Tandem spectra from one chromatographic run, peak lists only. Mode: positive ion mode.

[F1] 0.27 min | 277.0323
84.0431; 5
91.0414; 3
119.0206; 4
144.1007; 2
144.9827; 5
145.0664; 4
148.0580; 9
160.0962; 10
175.1182; 2
179.0195; 3
183.0548; 4
190.9783; 3
191.0656; 2
198.0414; 5
202.0743; 3
204.1398; 3
234.0383; 3
277.0309; 100

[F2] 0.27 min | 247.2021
104.1065; 100
105.1084; 9
144.0974; 4
177.0589; 4
247.2036; 17

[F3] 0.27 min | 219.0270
90.0551; 8
102.0080; 7
113.0222; 7
124.0814; 9
136.9918; 8
145.0141; 8
149.0432; 9
151.0560; 7
160.0777; 100
161.0576; 8
171.0246; 7
172.0973; 17
173.9619; 10
185.0845; 10
190.0231; 9
196.0498; 8
198.0567; 8
219.0278; 21

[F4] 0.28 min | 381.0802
97.0339; 2
116.0481; 2
116.0708; 16
145.0289; 2
145.0516; 2
157.0058; 2
165.0401; 2
174.0228; 2
215.0437; 2
250.0445; 2
264.0732; 2
272.0266; 3
278.0827; 2
287.0531; 4
309.0520; 3
379.0488; 3
379.1346; 29
381.0786; 100

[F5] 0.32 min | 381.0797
116.0677; 18
147.0274; 5
159.9955; 6
189.0379; 10
199.0444; 6
203.0512; 11
205.0054; 5
226.0668; 6
231.0143; 5
233.0503; 5
261.0603; 6
265.0624; 6
277.0068; 5
279.0840; 6
303.0166; 6
317.1012; 5
379.1326; 7
381.0787; 100

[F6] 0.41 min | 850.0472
164.0332; 7
218.9594; 7
247.9344; 7
305.8499; 7
348.9477; 7
377.0547; 9
431.9796; 9
523.9606; 9
548.2372; 7
571.8795; 10
583.9697; 7
675.9756; 14
676.1255; 7
681.2473; 7
694.9913; 9
791.0099; 8
808.0032; 100
808.9954; 21

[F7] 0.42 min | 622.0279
227.9219; 11
228.9080; 10
241.9426; 13
261.9413; 12
270.9428; 14
287.9435; 13
288.9119; 13
309.9484; 10
352.9317; 10
354.9666; 13
364.9987; 10
380.0645; 10
384.0830; 11
387.1223; 12
451.4021; 11
469.0493; 10
558.0265; 20
622.0297; 100

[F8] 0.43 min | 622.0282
178.0553; 11
190.9713; 8
210.9176; 8
227.9211; 9
241.9472; 9
243.9341; 13
247.0154; 12
267.9370; 8
289.9383; 9
293.9212; 9
344.9122; 8
411.9919; 9
427.8965; 13
457.9822; 10
477.9922; 9
521.8897; 9
540.0103; 16
622.0312; 100

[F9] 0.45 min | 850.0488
166.9553; 9
180.9754; 9
227.9238; 8
245.9387; 21
256.9699; 8
338.9348; 9
348.9865; 16
357.9130; 8
451.9503; 9
472.9379; 8
543.9666; 10
561.9894; 8
570.9818; 8
648.9154; 9
675.9934; 15
693.9998; 19
807.9984; 100
809.0172; 25

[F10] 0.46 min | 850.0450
175.9869; 6
229.9191; 6
244.9237; 5
267.0128; 7
268.9288; 6
306.7762; 6
376.7357; 6
411.9253; 7
440.9459; 6
486.8365; 7
524.9587; 12
527.8998; 6
578.0222; 6
675.9868; 13
808.0020; 100
808.9941; 30
810.0126; 8
850.0409; 9

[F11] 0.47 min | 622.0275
125.9902; 7
223.0669; 11
239.9512; 7
248.9172; 8
256.9810; 10
259.0804; 7
309.9741; 8
311.9473; 10
368.8813; 11
371.9666; 8
391.9753; 7
393.9677; 8
415.9662; 17
465.0422; 8
475.9904; 12
539.9995; 21
559.0175; 9
622.0288; 100

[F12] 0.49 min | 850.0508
175.9869; 7
245.9348; 7
246.9215; 18
265.9578; 11
271.9330; 9
287.9995; 7
299.9256; 9
301.9793; 9
347.9914; 7
460.9841; 8
499.1469; 8
520.9708; 9
561.9908; 10
675.9901; 8
808.0049; 100
808.9979; 8
809.0361; 11
850.0394; 17

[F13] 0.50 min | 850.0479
148.0652; 6
186.0736; 5
228.9081; 4
247.9287; 9
253.9471; 6
273.0998; 4
421.0387; 6
441.9223; 5
489.9947; 4
543.9894; 5
563.9750; 10
583.9883; 5
624.4670; 10
632.9949; 4
655.9756; 5
677.9890; 5
807.9985; 100
809.0024; 13

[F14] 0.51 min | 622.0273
225.9547; 9
239.0347; 6
243.9424; 7
246.9204; 7
265.9451; 9
269.9383; 13
283.8746; 6
292.9358; 7
303.9606; 8
347.0691; 6
385.0653; 8
409.0735; 12
455.9955; 6
475.9987; 10
525.0398; 7
532.9256; 8
558.0111; 12
622.0251; 100

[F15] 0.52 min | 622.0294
127.0347; 12
208.9731; 12
245.9342; 15
246.9246; 23
247.9334; 15
254.9938; 10
266.9660; 11
275.0269; 10
286.9362; 12
288.9331; 15
289.9424; 18
290.0079; 14
292.9169; 10
318.9507; 10
331.9494; 24
350.9819; 15
540.9739; 11
622.0275; 100

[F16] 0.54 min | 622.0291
85.0304; 6
163.0587; 6
178.0536; 6
187.9686; 6
239.9466; 6
242.0246; 8
243.9528; 7
270.1128; 7
279.9156; 8
397.9858; 8
423.0053; 6
432.0937; 7
477.9974; 9
482.9233; 6
505.0830; 8
540.0106; 12
540.0576; 9
622.0309; 100

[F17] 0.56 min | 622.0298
147.0471; 9
149.9600; 6
167.9423; 5
229.9223; 5
268.1070; 5
290.9294; 6
329.0618; 7
329.8988; 7
391.4711; 5
391.9318; 5
466.2133; 7
477.9885; 11
479.8669; 4
517.5377; 7
519.0430; 5
540.0239; 14
577.1717; 6
622.0302; 100

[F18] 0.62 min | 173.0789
84.9592; 10
128.0280; 16
129.0609; 12
139.0038; 12
148.0245; 14
150.0187; 16
154.9644; 11
155.1065; 12
162.0399; 12
167.0149; 9
171.0385; 13
173.0774; 100

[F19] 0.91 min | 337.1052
98.9710; 9
144.9531; 7
220.9998; 8
236.8913; 9
260.0998; 6
261.0381; 11
265.0266; 6
271.0477; 6
285.0361; 6
292.9311; 9
307.0838; 9
308.9655; 6
313.0369; 6
315.9498; 12
319.9063; 8
324.0316; 10
327.0580; 9
337.1068; 100

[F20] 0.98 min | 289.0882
125.9609; 13
127.0427; 27
143.9642; 11
183.0063; 14
193.0302; 15
202.9647; 12
208.9961; 12
209.9446; 12
222.0423; 11
224.0633; 13
232.0291; 18
235.0332; 13
243.0471; 56
257.0675; 13
263.1082; 12
269.0046; 14
280.8990; 21
289.0890; 100

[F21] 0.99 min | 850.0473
234.9672; 7
245.9375; 24
246.9136; 7
256.9675; 7
317.9417; 8
392.9980; 6
539.0214; 7
583.0488; 9
628.7889; 9
645.7287; 6
664.9272; 9
676.0069; 8
676.5023; 10
807.8958; 7
808.0044; 100
808.9977; 29
809.9946; 8
850.0409; 30

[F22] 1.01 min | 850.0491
123.9974; 8
182.9652; 8
200.9723; 9
212.9164; 8
245.9397; 25
246.9261; 8
247.9358; 10
268.9149; 13
359.9344; 8
362.9412; 8
366.7710; 13
437.8198; 10
552.0004; 8
675.9612; 13
789.9116; 12
807.9980; 100
809.0123; 21
850.0486; 23

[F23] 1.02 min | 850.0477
175.9848; 7
182.9722; 11
189.9464; 6
250.9116; 7
301.0599; 6
328.9633; 7
346.9927; 6
401.0734; 7
498.0330; 7
498.8465; 6
647.5504; 8
675.9077; 7
675.9550; 11
687.2294; 8
785.9886; 6
807.9985; 100
809.0325; 8
850.0402; 54

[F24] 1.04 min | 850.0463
183.9539; 7
220.9953; 4
299.9319; 4
315.9463; 4
335.1590; 5
347.9587; 4
391.9355; 4
487.0009; 4
501.1158; 5
523.9609; 4
548.7963; 4
563.9592; 5
596.5215; 4
808.0005; 100
809.0031; 24
850.0379; 15

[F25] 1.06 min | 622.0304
158.9919; 4
167.9947; 4
174.9722; 5
207.9565; 4
228.8985; 4
236.9904; 6
245.9402; 5
247.9308; 8
351.8311; 4
409.0002; 5
410.8433; 7
455.9977; 10
457.9592; 6
518.0460; 5
540.0130; 10
558.0146; 6
620.1741; 6
622.0317; 100

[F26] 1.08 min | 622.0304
147.0429; 12
190.9689; 6
210.9222; 7
230.9836; 9
245.9468; 7
245.9813; 7
267.9480; 9
274.9305; 5
287.9354; 7
352.9366; 7
353.9516; 9
436.7465; 7
478.9715; 9
487.0901; 7
506.9485; 7
514.9000; 5
545.1160; 7
622.0301; 100

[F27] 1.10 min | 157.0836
98.0418; 8
115.9645; 5
125.0022; 18
132.9653; 10
146.9536; 14
157.0852; 100

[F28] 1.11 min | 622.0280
119.0608; 15
167.9928; 9
188.8979; 9
226.9777; 9
243.9454; 8
263.0310; 8
276.0289; 9
287.9502; 8
288.9302; 8
365.9806; 13
395.9612; 9
413.9647; 11
414.0208; 9
415.9842; 14
540.0023; 8
583.1040; 8
585.8794; 10
622.0297; 100

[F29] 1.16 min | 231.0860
85.0311; 11
123.0261; 8
125.9810; 6
140.9928; 9
145.0494; 7
147.0262; 10
167.9914; 8
207.0201; 11
207.0538; 9
231.0846; 100

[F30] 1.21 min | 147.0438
86.0612; 8
102.0605; 13
119.0509; 19
123.9618; 19
128.9507; 7
130.0464; 8
132.9778; 6
135.0493; 11
147.0420; 100

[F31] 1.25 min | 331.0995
147.0464; 9
149.0578; 25
151.0761; 11
154.9362; 6
155.0483; 7
169.0458; 7
186.9880; 8
193.0272; 9
209.0526; 7
233.0237; 7
249.0586; 5
259.0575; 6
262.0569; 7
271.0388; 9
287.1167; 7
297.0591; 9
300.0450; 6
331.1017; 100

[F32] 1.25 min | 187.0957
98.9742; 10
105.9349; 12
141.1009; 9
144.0862; 8
145.0286; 8
159.9580; 7
163.9424; 35
169.1180; 11
172.0538; 12
176.9316; 7
181.9494; 8
187.0946; 100

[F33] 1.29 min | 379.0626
84.0821; 15
145.0086; 8
147.0435; 30
169.0221; 18
181.0532; 11
188.0478; 9
229.0153; 8
233.0259; 27
248.9677; 7
260.9981; 9
265.0468; 10
267.0506; 6
278.8065; 6
303.0446; 9
309.0309; 7
335.0949; 7
363.0322; 13
379.0625; 100

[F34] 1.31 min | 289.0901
85.0288; 6
87.0091; 8
99.0462; 9
109.0338; 14
121.9641; 6
127.0399; 47
129.0170; 9
157.0848; 5
174.9712; 8
196.9947; 7
213.9255; 6
215.8928; 8
231.0582; 13
243.0722; 8
289.0891; 100

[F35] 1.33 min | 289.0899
81.0362; 12
97.0304; 10
105.0191; 12
125.0183; 9
127.0382; 56
129.0140; 9
151.0780; 10
153.0020; 13
159.1123; 10
213.0417; 12
215.0446; 10
231.0518; 27
237.9062; 11
238.1282; 15
243.0373; 19
247.0069; 11
257.8729; 11
289.0885; 100

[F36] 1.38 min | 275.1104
144.1022; 8
149.0578; 8
152.9645; 7
212.0812; 7
231.0503; 7
241.1117; 4
243.0847; 4
257.0667; 8
273.0869; 5
275.1105; 100

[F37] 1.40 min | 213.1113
112.0781; 9
117.0370; 15
119.0480; 8
143.9966; 7
147.0479; 11
149.1441; 6
149.9769; 6
153.0582; 8
162.9699; 9
164.1118; 6
177.1673; 8
177.9553; 7
181.0107; 8
213.1123; 100

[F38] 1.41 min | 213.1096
90.9497; 6
128.9653; 6
153.0539; 9
158.0467; 8
161.0382; 12
174.9743; 6
191.0047; 8
191.9865; 8
195.1188; 7
198.0067; 10
213.1086; 100

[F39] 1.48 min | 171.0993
86.0617; 9
111.0817; 5
125.9879; 6
133.0538; 9
160.0774; 7
171.0991; 100

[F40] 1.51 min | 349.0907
81.0222; 6
85.0179; 10
127.0372; 7
127.0749; 8
148.0475; 10
167.1048; 8
177.0550; 6
203.1187; 13
231.0576; 15
349.0938; 100

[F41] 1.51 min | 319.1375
151.0568; 4
171.0925; 6
176.0799; 5
233.1379; 6
241.0408; 5
241.1464; 3
261.1366; 5
261.1657; 3
269.1203; 3
277.1009; 3
300.1136; 3
317.1189; 21
319.1371; 100

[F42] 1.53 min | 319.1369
89.0601; 3
123.0424; 3
140.0740; 3
171.1049; 6
172.1012; 2
191.0678; 2
193.0814; 2
230.9890; 2
234.9981; 2
235.9667; 4
252.8873; 3
259.0234; 2
261.1329; 4
262.1138; 2
265.9875; 3
312.9730; 3
317.1179; 14
319.1359; 100

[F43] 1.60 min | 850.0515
167.9630; 15
176.9972; 12
246.9090; 15
338.9297; 9
339.9409; 9
383.0674; 11
391.0129; 11
406.0668; 9
477.9512; 12
495.8420; 9
562.0001; 12
563.9786; 10
566.9702; 10
583.9726; 10
807.9412; 11
808.0030; 100
809.0065; 25
850.0594; 24

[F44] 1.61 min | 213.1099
105.0428; 1
107.0887; 1
117.0927; 1
121.0460; 1
136.0745; 1
138.0637; 1
143.9940; 1
147.0427; 2
149.9611; 1
150.9825; 1
159.0392; 1
161.0147; 1
166.0586; 1
166.9997; 1
171.0969; 1
178.0491; 1
193.0885; 1
213.1098; 100

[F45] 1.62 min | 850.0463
147.0447; 17
175.9881; 11
193.0478; 8
210.9185; 8
266.9282; 9
318.9300; 7
319.9471; 11
326.1353; 8
389.1460; 9
431.9442; 14
570.7227; 8
613.0828; 9
638.7603; 8
675.9725; 11
807.8183; 8
807.9920; 100
808.9620; 15
850.0348; 10

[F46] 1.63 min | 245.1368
83.9343; 6
86.0975; 5
147.0415; 8
148.9858; 7
161.0428; 6
187.0076; 8
199.1769; 21
216.9997; 7
218.9964; 4
221.9993; 5
245.1346; 100

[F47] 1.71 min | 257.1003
91.0544; 9
125.1294; 10
190.9814; 8
191.9567; 7
193.0500; 5
221.0809; 5
229.0625; 4
254.7436; 5
257.0988; 100

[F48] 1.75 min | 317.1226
119.0343; 7
132.9579; 8
147.0453; 5
217.0584; 12
239.0805; 6
248.0573; 12
249.0117; 5
251.0544; 7
259.1059; 6
271.0005; 9
291.1088; 5
317.1224; 100

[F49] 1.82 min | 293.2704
111.1186; 100
111.1489; 11
129.1247; 55
130.1307; 16
131.0054; 5
147.1365; 6
152.0264; 8
160.0622; 6
247.0619; 6
252.0728; 6

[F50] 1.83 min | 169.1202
109.0641; 7
122.1020; 6
130.0051; 6
153.0917; 8
169.1199; 100

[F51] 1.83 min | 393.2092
109.0298; 4
124.0206; 2
145.0559; 3
177.0518; 2
182.0398; 4
195.0776; 5
227.9468; 2
235.0192; 3
247.0693; 5
248.0705; 3
249.1331; 4
270.1109; 3
351.8811; 3
358.9501; 3
375.0674; 3
377.3315; 2
391.1936; 10
393.2127; 100

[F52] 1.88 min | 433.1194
127.0386; 12
133.0891; 21
249.0573; 13
280.0491; 13
283.0582; 24
284.0591; 14
295.0626; 16
309.0693; 23
313.0730; 23
323.1000; 17
337.0731; 18
338.0720; 28
344.0816; 12
361.0916; 19
389.1518; 25
415.0919; 18
415.2600; 22
433.1246; 100

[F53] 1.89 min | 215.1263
123.1151; 11
156.9762; 6
170.9851; 5
181.0844; 10
194.9954; 8
215.1248; 100

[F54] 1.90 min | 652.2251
121.0319; 8
217.0517; 4
221.0853; 6
264.0860; 12
267.0596; 4
322.1525; 5
365.1002; 4
370.1253; 4
378.1114; 5
382.1313; 6
424.1358; 6
472.1694; 4
502.1635; 9
520.1844; 8
521.1881; 5
532.1705; 7
532.2180; 4
652.2228; 100

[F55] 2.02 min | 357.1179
104.0832; 8
127.1108; 5
145.0478; 6
145.1268; 6
147.0428; 10
165.0579; 6
179.0702; 5
200.1397; 9
201.0755; 5
211.0936; 5
214.0093; 6
262.0654; 5
285.1360; 8
293.0817; 9
313.1219; 18
319.1120; 7
355.1131; 14
357.1151; 100

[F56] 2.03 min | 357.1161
91.0558; 5
103.0672; 2
119.0472; 4
133.0649; 3
147.0414; 16
148.0437; 4
163.0687; 2
185.0354; 2
187.1432; 2
207.0646; 2
244.0458; 3
261.1700; 3
289.0568; 2
291.0886; 2
313.1243; 22
327.2131; 2
341.2194; 3
357.1140; 100

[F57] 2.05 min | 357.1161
89.0624; 4
103.0739; 4
137.0941; 4
147.0444; 27
147.1022; 3
148.0515; 5
149.0484; 3
215.0562; 3
224.9819; 3
271.1201; 3
285.1098; 3
289.0470; 4
294.0228; 3
305.0980; 3
312.2027; 3
313.1236; 12
341.2202; 8
357.1162; 100

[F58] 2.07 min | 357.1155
87.0524; 8
119.0481; 11
137.0447; 6
146.8936; 11
147.0432; 100
148.0523; 20
156.9792; 8
177.0535; 9
183.9088; 7
211.1300; 13
214.9268; 7
215.0151; 11
275.0753; 9
305.0990; 12
314.1236; 7
341.2167; 42
344.7020; 9
355.2628; 9

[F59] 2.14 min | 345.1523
107.0844; 11
109.0642; 8
123.0832; 8
129.9984; 10
149.0616; 9
151.0652; 14
156.0145; 11
181.0849; 8
203.0776; 13
266.0446; 10
286.0749; 12
302.2062; 15
311.0610; 9
331.0697; 15
345.1517; 100

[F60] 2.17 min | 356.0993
119.0468; 8
137.0611; 5
147.0424; 100
148.0439; 5
149.0957; 6
165.0574; 8
174.9840; 5
175.0190; 12
176.0302; 8
177.0099; 6
178.0854; 4
199.1292; 5
221.0066; 8
248.9933; 7
258.9268; 5
275.0675; 6

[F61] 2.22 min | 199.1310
98.0165; 6
105.0702; 6
109.1060; 11
122.1039; 8
134.9345; 4
140.1145; 5
145.0991; 7
147.1216; 4
157.0567; 13
173.0472; 7
181.1205; 8
184.9884; 4
189.1259; 9
199.1307; 100

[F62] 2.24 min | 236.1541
84.9416; 6
109.1001; 13
112.9882; 6
127.1184; 7
130.9980; 5
137.0711; 6
138.0610; 7
145.0697; 7
164.0972; 7
165.0590; 5
173.0994; 100
175.9269; 9
182.1076; 6
201.0799; 23
202.0854; 5
219.0902; 31
223.0965; 6
236.1505; 6

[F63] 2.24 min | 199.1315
121.0973; 22
123.0809; 21
125.0878; 5
136.0669; 7
137.9518; 5
146.9603; 7
149.9853; 6
151.0289; 8
161.0865; 7
177.9527; 8
199.1331; 100

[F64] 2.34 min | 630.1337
147.0428; 29
151.0391; 30
177.0508; 38
219.0323; 35
287.0408; 39
299.0420; 37
303.0542; 96
331.1052; 68
341.0014; 34
348.1427; 35
349.0755; 34
384.0866; 41
395.9929; 32
471.6859; 38
476.0663; 80
477.0858; 30
487.1053; 61
630.1310; 100

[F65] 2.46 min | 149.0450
105.0313; 18
113.9675; 13
133.0170; 9
134.0005; 6
134.0317; 14
149.0482; 100

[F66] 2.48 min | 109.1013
76.9965; 8
81.0568; 8
87.0027; 42
95.0111; 9
96.0048; 11
109.1025; 100

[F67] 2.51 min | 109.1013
87.0088; 18
98.5148; 11
107.5188; 8
109.0993; 100

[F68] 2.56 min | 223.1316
99.0761; 73
117.0896; 67
137.1040; 90
145.0102; 97
165.1272; 70
168.0026; 60
174.9898; 93
182.9478; 57
189.0616; 83
194.9671; 100
210.0026; 43
211.1057; 100

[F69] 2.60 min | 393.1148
105.0711; 7
147.0457; 5
191.0210; 5
199.1318; 7
209.0858; 7
231.0707; 6
243.0218; 7
249.1633; 7
265.0808; 6
303.0444; 6
307.1163; 6
319.1629; 4
343.9625; 5
349.1239; 35
350.0833; 7
390.8394; 5
391.2278; 9
393.1143; 100

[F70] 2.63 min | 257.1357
185.0517; 8
187.9977; 7
198.9781; 5
221.1217; 6
257.1352; 100

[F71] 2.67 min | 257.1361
132.9566; 6
177.0555; 8
177.1199; 7
182.9918; 9
202.1370; 7
210.9995; 5
214.9879; 6
242.2232; 6
255.1253; 13
257.1357; 100

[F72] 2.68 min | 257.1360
136.0853; 6
159.1474; 4
212.9494; 4
231.9428; 4
241.0851; 5
255.1249; 4
257.1350; 100

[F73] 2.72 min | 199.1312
82.9428; 6
88.9682; 6
123.0693; 6
125.0990; 7
140.1178; 7
141.9557; 5
158.0062; 7
174.9681; 4
181.0823; 9
199.1290; 100

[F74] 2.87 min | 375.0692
120.0503; 6
147.0435; 48
148.0485; 18
161.1344; 4
169.0288; 24
175.9954; 5
183.0230; 5
184.0372; 5
191.0170; 5
197.1172; 5
199.1302; 12
207.0125; 5
211.0159; 5
229.0319; 100
230.0374; 9
303.0739; 5
315.0217; 7
375.0717; 84

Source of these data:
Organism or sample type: Citrus medica
Mass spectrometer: maXis 4G
Study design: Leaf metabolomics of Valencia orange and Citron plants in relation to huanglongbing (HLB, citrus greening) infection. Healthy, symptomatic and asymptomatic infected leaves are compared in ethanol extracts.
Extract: ethanol
Strain: Citron
Material: leaf
Study: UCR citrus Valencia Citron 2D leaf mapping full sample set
